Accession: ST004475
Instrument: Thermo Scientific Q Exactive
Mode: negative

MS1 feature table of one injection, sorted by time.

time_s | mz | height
63 | 143.915 | 7.2e4
64 | 142.925 | 8.7e4
64 | 158.941 | 3.8e4
64 | 463.012 | 3.2e4
64 | 161.936 | 8.9e4
66 | 159.939 | 2.3e5
67 | 114.934 | 7.7e4
67 | 672.150 | 2.4e5
67 | 598.130 | 2.4e5
67 | 443.247 | 2.1e5
67 | 430.390 | 5.6e4
67 | 820.186 | 5.4e4
68 | 445.353 | 3.1e5
68 | 722.598 | 2.1e5
68 | 455.318 | 1.2e5
68 | 253.145 | 8.8e4
68 | 226.062 | 7.8e4
68 | 345.155 | 5.5e4
69 | 74.990 | 3.2e5
69 | 655.421 | 2.4e5
69 | 507.084 | 2.3e5
69 | 413.272 | 2.0e5
69 | 581.049 | 2.0e5
69 | 389.159 | 1.9e5
69 | 436.272 | 1.8e5
69 | 445.084 | 1.4e5
69 | 252.073 | 1.2e5
69 | 865.501 | 9.7e4
69 | 225.032 | 9.4e4
69 | 457.226 | 3.6e5
69 | 607.094 | 3.2e5
69 | 671.107 | 2.1e5
69 | 431.032 | 2.0e5
69 | 415.288 | 2.0e5
69 | 321.210 | 1.7e5
69 | 543.081 | 1.7e5
69 | 455.191 | 1.6e5
69 | 92.022 | 1.5e5
69 | 412.343 | 1.3e5
69 | 226.007 | 1.3e5
69 | 426.291 | 1.1e5
69 | 735.119 | 1.1e5
70 | 140.964 | 3.4e5
70 | 167.020 | 2.8e5
70 | 337.205 | 1.9e5
70 | 413.291 | 1.7e5
70 | 437.290 | 1.4e5
70 | 479.069 | 1.2e5
70 | 353.216 | 1.2e5
70 | 410.221 | 1.1e5
70 | 372.275 | 1.1e5
70 | 250.145 | 3.0e5
70 | 390.544 | 2.7e5
70 | 672.137 | 2.3e5
70 | 363.202 | 1.7e5
70 | 449.043 | 1.4e5
70 | 397.227 | 1.4e5
70 | 409.226 | 1.4e5
70 | 639.501 | 1.3e5
70 | 749.535 | 1.2e5
70 | 713.574 | 8.2e4
71 | 427.287 | 3.7e5
71 | 353.200 | 3.4e5
71 | 390.540 | 3.4e5
71 | 507.030 | 3.2e5
71 | 466.302 | 2.6e5
71 | 357.014 | 2.6e5
71 | 376.279 | 2.3e5
71 | 389.076 | 2.2e5
71 | 864.575 | 2.0e5
71 | 375.025 | 2.0e5
71 | 226.025 | 1.9e5
71 | 404.309 | 1.9e5
71 | 451.306 | 1.8e5
71 | 461.312 | 1.8e5
71 | 653.301 | 1.6e5
71 | 467.244 | 1.6e5
71 | 443.318 | 1.4e5
71 | 91.957 | 1.4e5
71 | 456.182 | 1.3e5
71 | 505.052 | 1.2e5
71 | 416.310 | 1.2e5
71 | 436.291 | 1.1e5
71 | 312.900 | 1.1e5
71 | 227.004 | 1.1e5
71 | 493.086 | 1.0e5
71 | 321.156 | 8.6e4
71 | 433.012 | 3.7e5
71 | 432.221 | 2.2e5
71 | 249.149 | 1.9e5
71 | 319.231 | 1.9e5
71 | 243.069 | 1.6e5
71 | 365.342 | 1.3e5
71 | 317.072 | 9.6e4
72 | 321.174 | 3.8e5
72 | 405.286 | 2.3e5
72 | 305.049 | 2.0e5
72 | 273.127 | 1.8e5
72 | 438.243 | 1.4e5
72 | 282.995 | 1.4e5
72 | 866.590 | 1.3e5
72 | 339.327 | 1.2e5
72 | 376.271 | 8.9e4
72 | 816.576 | 2.7e5
72 | 309.280 | 2.7e5
72 | 343.170 | 2.6e5
72 | 315.058 | 2.5e5
72 | 685.542 | 1.6e5
72 | 394.259 | 1.5e5
72 | 325.311 | 1.4e5
72 | 451.022 | 9.9e4
73 | 385.236 | 3.7e5
73 | 301.006 | 3.2e5
73 | 358.993 | 3.0e5
73 | 661.541 | 2.9e5
73 | 223.134 | 2.8e5
73 | 377.004 | 2.5e5
73 | 297.280 | 2.2e5
73 | 242.056 | 2.0e5
73 | 395.244 | 2.0e5
74 | 265.075 | 2.5e5
74 | 343.285 | 2.4e5
74 | 221.155 | 2.4e5
74 | 339.290 | 2.4e5
74 | 328.232 | 2.4e5
74 | 356.190 | 2.2e5
74 | 236.096 | 1.8e5
74 | 227.165 | 1.3e5
74 | 341.269 | 1.0e5
74 | 345.192 | 9.6e4
74 | 149.061 | 9.3e4
74 | 301.015 | 3.5e5
74 | 241.217 | 3.2e5
74 | 330.174 | 3.0e5
74 | 578.346 | 3.0e5
74 | 248.080 | 2.8e5
74 | 315.254 | 2.6e5
74 | 286.185 | 2.6e5
74 | 273.186 | 2.1e5
74 | 447.134 | 2.0e5
74 | 307.195 | 1.9e5
74 | 580.362 | 1.6e5
74 | 351.166 | 1.4e5
74 | 277.144 | 1.1e5
74 | 389.181 | 8.9e4
75 | 272.169 | 3.4e5
75 | 241.039 | 3.2e5
75 | 313.238 | 2.8e5
75 | 291.164 | 2.1e5
75 | 311.223 | 2.0e5
75 | 451.214 | 1.9e5
75 | 257.176 | 1.8e5
75 | 327.254 | 1.8e5
75 | 241.108 | 1.7e5
75 | 295.228 | 1.7e5
75 | 305.161 | 1.6e5
75 | 375.202 | 1.6e5
75 | 257.103 | 1.6e5
75 | 307.140 | 1.5e5
75 | 180.033 | 1.4e5
75 | 389.218 | 1.4e5
75 | 365.182 | 1.3e5
75 | 196.011 | 1.3e5
75 | 405.213 | 1.3e5
75 | 285.171 | 1.1e5
75 | 271.191 | 1.0e5
75 | 269.139 | 3.8e5
75 | 195.139 | 3.6e5
75 | 317.160 | 3.2e5
75 | 213.150 | 3.1e5
75 | 276.127 | 3.1e5
75 | 239.129 | 2.9e5
75 | 303.145 | 2.7e5
75 | 309.170 | 2.7e5
75 | 257.139 | 2.6e5
75 | 331.176 | 2.5e5
75 | 271.119 | 2.3e5
75 | 253.144 | 2.3e5
75 | 315.181 | 2.2e5
75 | 315.145 | 2.2e5
75 | 229.108 | 2.1e5
75 | 207.139 | 2.0e5
75 | 285.207 | 1.9e5
75 | 347.171 | 1.9e5
75 | 241.145 | 1.9e5
75 | 329.190 | 1.9e5
75 | 229.144 | 1.8e5
75 | 329.161 | 1.7e5
75 | 240.106 | 1.6e5
75 | 391.197 | 1.6e5
75 | 287.150 | 1.5e5
75 | 236.105 | 1.5e5
75 | 216.106 | 1.4e5
75 | 285.134 | 1.4e5
75 | 345.155 | 1.2e5
75 | 365.117 | 1.2e5
75 | 357.192 | 1.2e5
75 | 130.060 | 1.2e5
75 | 299.186 | 1.1e5
75 | 393.213 | 1.0e5
